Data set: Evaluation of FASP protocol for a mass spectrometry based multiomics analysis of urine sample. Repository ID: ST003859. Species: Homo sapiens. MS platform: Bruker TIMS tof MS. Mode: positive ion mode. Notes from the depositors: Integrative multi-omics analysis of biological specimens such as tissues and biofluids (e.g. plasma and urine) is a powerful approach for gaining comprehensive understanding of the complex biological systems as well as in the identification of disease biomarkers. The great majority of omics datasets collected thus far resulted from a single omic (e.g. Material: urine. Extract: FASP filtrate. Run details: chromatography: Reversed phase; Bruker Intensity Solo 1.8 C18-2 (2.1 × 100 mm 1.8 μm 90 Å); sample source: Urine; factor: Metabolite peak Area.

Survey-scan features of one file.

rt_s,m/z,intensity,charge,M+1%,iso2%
127,282.188,4.5e3,-,-,-
127,124.074,3.8e3,-,-,-
127,293.120,3.5e3,-,-,-
127,254.146,3.2e3,-,-,-
127,273.104,3.1e3,-,-,-
127,224.136,2.8e3,-,-,-
127,308.087,2.2e3,-,-,-
127,256.027,2.2e3,-,-,-
127,535.181,2.1e3,-,-,-
127,208.094,1.9e3,-,-,-
127,329.177,1.8e3,-,-,-
127,290.167,1.8e3,-,-,-
128,351.027,5.6e3,1,20,-
128,343.158,5.4e3,-,-,-
128,278.111,4.3e3,-,-,-
128,313.048,3.6e3,-,-,-
128,352.058,3.0e3,-,-,-
128,155.079,2.8e3,-,-,-
128,124.049,2.7e3,-,-,-
128,307.037,2.3e3,-,-,-
128,355.120,2.3e3,-,-,-
128,260.120,2.2e3,-,-,-
128,345.063,2.2e3,-,-,-
128,215.100,2.2e3,-,-,-
128,392.124,2.2e3,-,-,-
128,332.152,2.0e3,-,-,-
128,88.038,1.9e3,-,-,-
128,431.178,1.9e3,-,-,-
128,277.099,1.9e3,-,-,-
128,411.157,1.7e3,-,-,-
128,327.125,6.1e3,1,22,-
128,144.111,4.4e3,-,-,-
128,257.109,3.7e3,-,-,-
128,255.131,3.2e3,-,-,-
128,275.131,3.0e3,-,-,-
128,241.126,2.4e3,-,-,-
128,218.099,2.0e3,-,-,-
129,245.110,4.9e3,1,15,-
129,154.084,3.6e3,-,-,-
129,58.064,3.0e3,-,-,-
